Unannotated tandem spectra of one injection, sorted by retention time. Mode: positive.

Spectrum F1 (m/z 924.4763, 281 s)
strong (>30%): 902.498 621.312 924.473 918.469
medium (5-30%): 503.190 638.340 717.496 831.430 623.315 837.443 565.248
weak (<5%): 509.194

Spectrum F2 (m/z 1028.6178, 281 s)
strong (>30%): 621.311 902.498 638.334 924.468
medium (5-30%): 918.472 503.187 837.450 717.482 565.245 509.194 831.430
weak (<5%): 1028.609

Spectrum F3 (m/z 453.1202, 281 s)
strong (>30%): 453.127
medium (5-30%): 223.047 397.055 241.058 141.068 159.080 147.023
weak (<5%): 141.007 57.068 239.048 143.085 143.094 133.069 161.098

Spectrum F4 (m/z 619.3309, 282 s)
strong (>30%): 509.188 453.120
medium (5-30%): 223.053 397.061 279.116
weak (<5%): 241.063

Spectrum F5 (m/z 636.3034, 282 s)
strong (>30%): 509.185 453.127
medium (5-30%): 223.052 397.062
weak (<5%): 241.063

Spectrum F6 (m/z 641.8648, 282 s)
strong (>30%): 509.189 624.318
medium (5-30%): 453.122 223.054 512.194 625.323 397.065 568.272
weak (<5%): 511.191 279.116

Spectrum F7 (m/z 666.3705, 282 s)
strong (>30%): 666.371 509.188 624.319 621.311
medium (5-30%): 453.123 512.194 625.328 223.052 568.258 511.195 641.352
weak (<5%): 565.253 397.061 567.251 455.124

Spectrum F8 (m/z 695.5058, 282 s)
strong (>30%): 695.504 666.368 621.310
medium (5-30%): 509.187 624.316 580.545 453.124
weak (<5%): 625.322 512.197 74.098 565.250 641.346 568.265

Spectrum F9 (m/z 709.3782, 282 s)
strong (>30%): 695.508 88.114 666.373 621.314
medium (5-30%): 89.117 695.394 509.188 624.322 580.544
weak (<5%): 707.153 89.072

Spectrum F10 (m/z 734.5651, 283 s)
strong (>30%): 709.420
medium (5-30%): 711.424 734.572 621.317 717.381

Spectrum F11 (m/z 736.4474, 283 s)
strong (>30%): 709.417
medium (5-30%): 116.144 734.573 711.428 736.441 621.305 184.072 695.523

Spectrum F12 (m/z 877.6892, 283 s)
strong (>30%): 709.414
medium (5-30%): 711.425 736.444 734.579 621.308
weak (<5%): 717.373

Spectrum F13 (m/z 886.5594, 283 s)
strong (>30%): 709.419
medium (5-30%): 736.445 734.566 711.424 385.277 387.287 717.386 695.508 621.325 621.297 734.394
weak (<5%): 869.540

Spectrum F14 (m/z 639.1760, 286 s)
strong (>30%): 622.315 566.252 510.190
medium (5-30%): 509.187 454.128 565.250 621.313 336.182 453.124 335.178 279.115 272.210 280.119 223.052 271.207
weak (<5%): 623.951

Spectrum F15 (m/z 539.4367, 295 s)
strong (>30%): 458.417
medium (5-30%): 522.419 325.309 506.419 539.433 191.107
weak (<5%): 252.124

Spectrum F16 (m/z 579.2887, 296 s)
strong (>30%): 301.140 458.421
medium (5-30%): 522.415 539.446 325.311 506.421 252.126
weak (<5%): 191.105

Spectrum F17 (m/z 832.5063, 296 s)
strong (>30%): 621.313 509.183
medium (5-30%): 565.248 638.342 647.506 453.123

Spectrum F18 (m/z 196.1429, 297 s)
strong (>30%): 131.965 149.971 113.953 172.987 154.980 154.099
medium (5-30%): 141.950 112.047 137.104 113.946 69.956 69.966 59.064

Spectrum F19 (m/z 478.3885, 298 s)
strong (>30%): 88.113 301.141
medium (5-30%): 478.388
weak (<5%): 473.271

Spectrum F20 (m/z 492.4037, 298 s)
strong (>30%): 478.393 301.142 102.128
medium (5-30%): 473.278 59.063 492.405 475.294 473.415 363.183 337.203 473.349 478.449
weak (<5%): 473.375

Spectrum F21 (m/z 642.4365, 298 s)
strong (>30%): 478.390 301.139 492.409 625.402 642.442
medium (5-30%): 475.305 625.432 105.070 363.165 119.085 419.250 478.294 473.275 492.324 473.353 417.163 337.221 149.020 473.330 473.386 371.208
weak (<5%): 419.231 385.296 492.346 473.439

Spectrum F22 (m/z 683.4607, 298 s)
strong (>30%): 683.463 625.415 478.389 301.143 59.063 642.443
medium (5-30%): 475.298 473.344 473.261 492.389 642.508 385.302 492.413 642.566 492.342 473.221 337.196 363.173 251.053 642.362 478.463 307.110
weak (<5%): 625.312 623.325 492.325 473.307 417.138 642.623

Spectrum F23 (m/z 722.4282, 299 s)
strong (>30%): 722.429 683.474 478.391 625.411 184.073
medium (5-30%): 301.140 102.128 642.436 363.172 623.305 475.300
weak (<5%): 621.321 473.264 607.402 625.466 683.594 492.412 492.393 642.497 505.346 413.281 683.382 683.537 642.546 478.245 478.448 385.291 88.114

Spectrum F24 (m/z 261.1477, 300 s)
strong (>30%): 235.173
medium (5-30%): 179.108 177.006 98.973 142.080
weak (<5%): 235.141 99.982 140.002

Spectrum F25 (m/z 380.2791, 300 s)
strong (>30%): 354.374
medium (5-30%): 102.128 284.294

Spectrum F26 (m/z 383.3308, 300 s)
strong (>30%): 354.374
medium (5-30%): 383.331 301.140 284.296

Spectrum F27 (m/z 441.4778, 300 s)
strong (>30%): 413.266
medium (5-30%): 354.374 149.024 419.315 383.334 301.143

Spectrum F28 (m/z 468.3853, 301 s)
strong (>30%): 413.266
medium (5-30%): 441.296 354.373 149.021 383.332 419.309 301.145
weak (<5%): 468.391 419.339

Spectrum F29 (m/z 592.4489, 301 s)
strong (>30%): 592.451 413.264
medium (5-30%): 441.302 354.374 419.318
weak (<5%): 468.401 301.147 383.328 419.344 283.178 468.363 149.024 451.421

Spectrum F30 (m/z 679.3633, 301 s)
strong (>30%): 679.365 592.452
medium (5-30%): 59.063 413.267
weak (<5%): 441.305 354.377

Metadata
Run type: pooled QC
Project: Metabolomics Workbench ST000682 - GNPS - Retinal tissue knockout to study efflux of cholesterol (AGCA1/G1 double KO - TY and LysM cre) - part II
